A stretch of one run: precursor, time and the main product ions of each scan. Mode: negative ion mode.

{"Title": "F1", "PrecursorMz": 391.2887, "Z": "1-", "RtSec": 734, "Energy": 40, "mz": [59.0126], "height": [100]}

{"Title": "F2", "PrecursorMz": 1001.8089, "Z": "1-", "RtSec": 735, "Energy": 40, "mz": [941.7865, 687.4877, 301.7868, 592.9846, 160.1588], "height": [100, 12, 11, 8, 7]}

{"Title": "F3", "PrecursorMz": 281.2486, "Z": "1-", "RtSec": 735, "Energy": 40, "mz": [281.2485, 281.3209, 281.1549], "height": [100, 1, 1]}

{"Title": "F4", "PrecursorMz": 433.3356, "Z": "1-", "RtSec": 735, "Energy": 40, "mz": [59.0125, 301.7855], "height": [100, 6]}

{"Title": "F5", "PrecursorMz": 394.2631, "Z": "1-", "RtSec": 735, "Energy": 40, "mz": [61.9871, 309.1736, 59.0128, 96.9590, 386.2076, 312.1734, 185.0674, 301.8021], "height": [100, 48, 39, 21, 16, 15, 14, 13]}

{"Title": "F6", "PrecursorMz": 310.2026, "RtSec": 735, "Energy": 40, "mz": [98.0236, 96.9592, 266.2127, 248.2040, 153.1588, 217.1110], "height": [100, 23, 14, 7, 6, 6]}

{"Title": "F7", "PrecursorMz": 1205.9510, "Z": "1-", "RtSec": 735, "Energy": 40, "mz": [983.7406, 1055.8724, 1013.8306, 1115.8413, 1073.7941, 997.7977, 301.7953, 638.3060, 131.0899, 143.0753, 221.2827, 102.9862], "height": [100, 20, 13, 10, 9, 6, 5, 5, 5, 5, 5, 4]}

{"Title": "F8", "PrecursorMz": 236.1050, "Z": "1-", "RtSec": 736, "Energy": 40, "mz": [236.1047, 177.0912, 192.1153, 79.9562, 165.0919, 148.0522, 210.0925, 96.9589], "height": [100, 49, 23, 13, 11, 9, 8, 7]}

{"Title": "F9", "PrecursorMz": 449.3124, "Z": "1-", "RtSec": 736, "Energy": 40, "mz": [301.7976, 59.8323, 121.1119, 61.3535, 82.1160, 87.6086], "height": [100, 63, 62, 60, 58, 52]}

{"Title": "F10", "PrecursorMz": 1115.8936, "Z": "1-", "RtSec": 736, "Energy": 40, "mz": [1055.8719, 1025.8268, 801.5793], "height": [100, 8, 3]}

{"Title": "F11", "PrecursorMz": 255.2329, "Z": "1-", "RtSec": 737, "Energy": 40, "mz": [255.2328, 63.8103], "height": [100, 1]}

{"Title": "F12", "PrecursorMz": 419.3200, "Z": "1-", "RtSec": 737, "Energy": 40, "mz": [59.0127, 301.7853, 71.4776, 99.3293, 301.0736, 95.8375, 56.5554, 77.7366, 79.2017, 87.4732], "height": [100, 36, 26, 25, 24, 23, 23, 22, 22, 19]}

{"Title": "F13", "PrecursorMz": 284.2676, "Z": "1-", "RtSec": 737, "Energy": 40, "mz": [284.2677, 215.8973, 143.0318, 199.1896, 71.0698], "height": [100, 2, 2, 2, 2]}

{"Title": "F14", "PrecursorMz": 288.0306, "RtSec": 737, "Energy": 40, "mz": [59.0125, 203.9724, 227.9723, 158.9389], "height": [100, 8, 6, 5]}

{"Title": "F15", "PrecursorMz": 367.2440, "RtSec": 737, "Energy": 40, "mz": [301.7838, 96.9592, 138.0714, 53.9741, 61.9873], "height": [100, 86, 62, 55, 51]}

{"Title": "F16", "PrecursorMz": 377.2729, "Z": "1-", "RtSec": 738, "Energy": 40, "mz": [301.8009, 337.7526, 202.9286, 61.9876, 54.0019, 69.8840], "height": [100, 66, 65, 64, 51, 51]}

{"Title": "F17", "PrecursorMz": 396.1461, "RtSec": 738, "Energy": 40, "mz": [311.1689, 183.0115, 301.8044, 61.9871, 396.1459, 301.7629, 197.0273, 311.2097], "height": [100, 28, 27, 13, 12, 8, 4, 4]}

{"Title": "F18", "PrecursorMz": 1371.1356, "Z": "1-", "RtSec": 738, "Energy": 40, "mz": [1239.0388, 984.7439, 983.7437, 1238.0396, 1353.1309, 131.0887, 301.7874, 1371.1429, 758.4854, 757.4790], "height": [100, 66, 25, 13, 11, 9, 5, 4, 4, 3]}

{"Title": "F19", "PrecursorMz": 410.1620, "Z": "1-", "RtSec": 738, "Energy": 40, "mz": [325.1847, 183.0122, 61.9874, 410.1627, 50.0456], "height": [100, 26, 15, 13, 4]}

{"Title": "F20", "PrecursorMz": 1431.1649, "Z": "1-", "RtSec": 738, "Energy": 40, "mz": [1239.0392, 984.7466, 1317.0184, 983.7441, 1299.0065, 1413.1141, 793.7058, 205.0514, 1105.8140, 407.2422, 216.1208, 119.9178], "height": [100, 69, 39, 26, 23, 18, 15, 14, 14, 14, 13, 12]}

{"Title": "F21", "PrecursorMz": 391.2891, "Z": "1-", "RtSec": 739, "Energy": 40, "mz": [59.0125, 331.2678], "height": [100, 3]}

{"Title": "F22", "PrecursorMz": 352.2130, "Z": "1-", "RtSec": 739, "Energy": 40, "mz": [266.2137, 235.1220, 193.1598, 59.0127, 221.1538, 301.7829, 98.0239, 99.0805, 136.0890, 178.0106, 217.0723], "height": [100, 73, 71, 66, 57, 51, 40, 33, 30, 29, 25]}

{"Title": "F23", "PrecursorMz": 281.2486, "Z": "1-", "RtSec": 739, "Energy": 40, "mz": [281.2485, 281.1743, 281.3414], "height": [100, 1, 1]}

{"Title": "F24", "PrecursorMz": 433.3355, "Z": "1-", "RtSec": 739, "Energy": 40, "mz": [59.0125, 301.7891], "height": [100, 7]}

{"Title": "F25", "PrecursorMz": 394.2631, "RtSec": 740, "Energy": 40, "mz": [61.9871, 309.1765, 59.0128, 96.9596, 301.8051, 317.9243, 312.1739, 292.9156, 268.9829, 145.9508], "height": [100, 76, 46, 38, 30, 22, 21, 18, 18, 17]}

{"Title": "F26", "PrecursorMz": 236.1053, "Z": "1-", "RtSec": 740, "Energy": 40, "mz": [236.1053, 177.0915, 192.1151, 79.9564, 148.0526, 165.0907, 179.0974, 57.0320, 66.0192, 127.8842], "height": [100, 40, 24, 14, 10, 9, 8, 6, 6, 5]}

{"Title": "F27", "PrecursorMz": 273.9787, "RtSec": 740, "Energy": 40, "mz": [59.0125, 203.9719, 217.1115, 158.9391, 229.9891, 243.2322, 228.9788, 116.9274, 139.9248, 61.9871], "height": [100, 45, 36, 23, 19, 10, 10, 10, 9, 9]}

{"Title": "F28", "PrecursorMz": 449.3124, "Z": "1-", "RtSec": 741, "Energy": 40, "mz": [301.7918, 177.3579, 80.6216, 145.3621, 52.1662, 78.8059, 84.0571], "height": [100, 34, 32, 31, 30, 29, 28]}

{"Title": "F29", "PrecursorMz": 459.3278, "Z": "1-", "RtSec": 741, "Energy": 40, "mz": [459.3280, 301.7937, 191.9217, 403.2654, 116.0593, 260.9256, 115.1456, 133.0243, 161.9951], "height": [100, 44, 6, 6, 6, 6, 5, 5, 5]}

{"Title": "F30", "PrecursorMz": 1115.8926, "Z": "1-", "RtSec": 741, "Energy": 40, "mz": [1055.8751, 926.7004, 301.7742, 580.7499, 143.8727, 86.0226], "height": [100, 7, 7, 6, 6, 6]}

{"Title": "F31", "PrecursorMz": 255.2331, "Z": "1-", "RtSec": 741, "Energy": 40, "mz": [255.2328, 63.8065, 217.1787], "height": [100, 1, 1]}

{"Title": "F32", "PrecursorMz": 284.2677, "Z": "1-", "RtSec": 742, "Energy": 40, "mz": [284.2679, 211.2285, 198.7803], "height": [100, 2, 2]}

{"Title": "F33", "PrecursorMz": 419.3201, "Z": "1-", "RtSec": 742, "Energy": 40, "mz": [59.0129, 121.3020, 301.8038, 79.6353, 121.7078, 58.8158, 54.9864], "height": [100, 36, 31, 31, 27, 27, 25]}

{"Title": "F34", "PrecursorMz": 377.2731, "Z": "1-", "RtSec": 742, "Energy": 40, "mz": [301.7896, 78.5577, 90.6028, 360.3117, 58.7424, 263.6283, 114.8888, 68.1531], "height": [100, 80, 73, 69, 61, 61, 57, 57]}

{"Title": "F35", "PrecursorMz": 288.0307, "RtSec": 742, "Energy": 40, "mz": [59.0126, 227.9728, 203.9718, 158.9381], "height": [100, 7, 5, 4]}

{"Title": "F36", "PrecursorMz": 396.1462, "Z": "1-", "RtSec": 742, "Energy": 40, "mz": [311.1687, 183.0114, 61.9873, 396.1482, 301.7868, 60.9921], "height": [100, 27, 12, 8, 8, 4]}

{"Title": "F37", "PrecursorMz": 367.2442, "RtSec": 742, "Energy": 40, "mz": [96.9591, 61.9873, 175.1202, 87.8918], "height": [100, 65, 62, 58]}

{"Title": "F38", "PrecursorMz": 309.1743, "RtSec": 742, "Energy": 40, "mz": [309.1755, 96.9590, 79.9563, 301.7958, 90.0148, 219.1760, 63.0008, 145.8827, 99.0086, 161.8847], "height": [100, 63, 7, 5, 3, 3, 3, 2, 2, 2]}

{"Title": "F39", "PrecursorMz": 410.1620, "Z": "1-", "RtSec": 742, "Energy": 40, "mz": [325.1845, 301.8046, 183.0114, 410.1607, 61.9871, 301.7624, 152.1929, 223.8744], "height": [100, 27, 23, 11, 10, 7, 4, 4]}

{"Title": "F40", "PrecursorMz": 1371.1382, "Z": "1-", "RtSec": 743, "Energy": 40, "mz": [1239.0389, 984.7457, 983.7413, 1353.1163, 1238.0416, 131.0884, 758.4702, 1371.1440, 301.7993], "height": [100, 69, 27, 13, 12, 7, 3, 3, 3]}

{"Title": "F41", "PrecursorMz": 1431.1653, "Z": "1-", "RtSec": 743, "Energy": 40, "mz": [1239.0383, 984.7407, 301.8129, 301.7686, 1317.0076, 1299.0004, 1413.0903, 983.7484, 1238.0294, 414.7432, 922.5796, 211.1458, 498.4563], "height": [100, 82, 55, 48, 46, 41, 26, 25, 18, 14, 14, 12, 11]}

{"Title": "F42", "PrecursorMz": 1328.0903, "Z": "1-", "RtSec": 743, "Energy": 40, "mz": [1238.0366, 983.7414, 1310.0718, 771.4913, 301.7787, 931.9322, 489.9876, 114.9904, 301.8150], "height": [100, 97, 12, 6, 4, 3, 3, 3, 3]}

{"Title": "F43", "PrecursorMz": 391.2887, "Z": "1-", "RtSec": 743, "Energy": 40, "mz": [59.0125], "height": [100]}

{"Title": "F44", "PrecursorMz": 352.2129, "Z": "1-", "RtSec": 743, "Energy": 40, "mz": [266.2139, 221.1551, 59.0128, 193.1593, 301.7951, 235.1207, 99.0807, 190.0208, 292.1912, 73.9191], "height": [100, 94, 87, 79, 63, 61, 54, 35, 31, 29]}

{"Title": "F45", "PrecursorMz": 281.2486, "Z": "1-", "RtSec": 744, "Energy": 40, "mz": [281.2486], "height": [100]}

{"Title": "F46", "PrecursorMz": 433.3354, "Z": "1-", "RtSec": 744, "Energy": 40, "mz": [59.0125, 301.7798], "height": [100, 3]}

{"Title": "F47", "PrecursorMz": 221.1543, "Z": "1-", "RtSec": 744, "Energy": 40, "mz": [221.1542, 61.9871], "height": [100, 3]}

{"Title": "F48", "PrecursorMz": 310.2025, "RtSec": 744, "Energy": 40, "mz": [98.0236, 96.9592, 266.2131, 248.2028, 301.7750, 304.2921, 301.8076, 75.9235, 50.9585], "height": [100, 28, 22, 15, 8, 6, 6, 5, 5]}

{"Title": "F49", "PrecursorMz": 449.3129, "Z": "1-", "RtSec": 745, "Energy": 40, "mz": [301.7797, 61.9871, 301.8145, 298.6872, 342.8539], "height": [100, 67, 48, 43, 42]}

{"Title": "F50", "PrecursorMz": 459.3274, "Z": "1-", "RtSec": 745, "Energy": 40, "mz": [459.3278, 301.7905, 315.9808, 132.0196], "height": [100, 8, 6, 5]}

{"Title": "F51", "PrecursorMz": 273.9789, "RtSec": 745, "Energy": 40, "mz": [59.0125, 217.1101, 203.9732, 158.9387, 229.9895, 116.9276, 77.9304], "height": [100, 43, 40, 29, 18, 15, 9]}

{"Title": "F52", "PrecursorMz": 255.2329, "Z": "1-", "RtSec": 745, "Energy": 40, "mz": [255.2329, 150.1843], "height": [100, 1]}

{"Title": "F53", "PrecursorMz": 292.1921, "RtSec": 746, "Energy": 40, "mz": [193.1594, 61.9870, 136.0888, 248.2024, 292.1956, 98.0236, 235.1219, 207.0119, 79.9564, 59.0126, 154.1586, 89.8626, 236.1588, 166.9619, 136.9992, 141.8218], "height": [100, 69, 52, 51, 33, 33, 18, 15, 14, 11, 11, 11, 10, 10, 10, 9]}

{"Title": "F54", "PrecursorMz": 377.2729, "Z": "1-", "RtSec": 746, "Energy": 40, "mz": [301.7931, 65.7410, 253.9949, 100.0090, 51.3283, 127.2697, 64.8391], "height": [100, 85, 75, 71, 68, 67, 66]}

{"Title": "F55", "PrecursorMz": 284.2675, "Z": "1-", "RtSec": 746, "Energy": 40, "mz": [284.2679, 163.7720, 107.7134, 105.3111, 80.4059], "height": [100, 2, 2, 2, 2]}

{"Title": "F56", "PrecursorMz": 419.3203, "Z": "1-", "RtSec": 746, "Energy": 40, "mz": [59.0129, 301.7987, 159.9770, 402.9733, 153.9988, 97.0203, 59.0476], "height": [100, 77, 39, 39, 33, 32, 31]}

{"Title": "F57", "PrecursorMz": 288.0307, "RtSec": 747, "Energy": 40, "mz": [59.0126, 203.9727, 227.9727, 158.9385], "height": [100, 6, 5, 4]}

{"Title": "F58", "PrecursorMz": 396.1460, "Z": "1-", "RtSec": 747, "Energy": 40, "mz": [311.1690, 183.0118, 61.9872, 396.1465, 301.7876, 71.0035, 354.7422, 196.0652], "height": [100, 31, 15, 9, 6, 4, 4, 3]}

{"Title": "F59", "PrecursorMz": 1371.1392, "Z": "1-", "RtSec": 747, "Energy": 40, "mz": [1239.0405, 984.7449, 983.7433, 1238.0366, 1353.1233, 131.0888, 301.7829, 1371.1200], "height": [100, 80, 33, 12, 9, 8, 4, 4]}

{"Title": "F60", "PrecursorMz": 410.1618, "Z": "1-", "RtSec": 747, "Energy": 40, "mz": [325.1848, 183.0111, 61.9873, 410.1611, 301.8055, 209.0034, 343.7068], "height": [100, 23, 16, 14, 5, 4, 3]}

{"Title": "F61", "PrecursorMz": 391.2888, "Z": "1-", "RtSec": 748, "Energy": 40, "mz": [59.0125], "height": [100]}

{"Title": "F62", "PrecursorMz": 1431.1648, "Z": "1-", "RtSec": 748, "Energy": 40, "mz": [1239.0565, 984.7502, 1299.0081, 1317.0228, 1413.1027, 301.7837, 983.7548, 972.5159, 163.0403, 133.1740, 371.1876, 201.8164], "height": [100, 74, 35, 28, 23, 23, 21, 12, 12, 11, 11, 10]}

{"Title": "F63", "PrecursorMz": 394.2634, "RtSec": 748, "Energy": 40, "mz": [61.9870, 309.1749, 96.9591, 59.0128, 301.8009, 102.9075, 297.3614, 51.9661], "height": [100, 91, 32, 31, 30, 23, 21, 19]}

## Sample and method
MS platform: Thermo Q Exactive HF hybrid Orbitrap
Run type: blank
Data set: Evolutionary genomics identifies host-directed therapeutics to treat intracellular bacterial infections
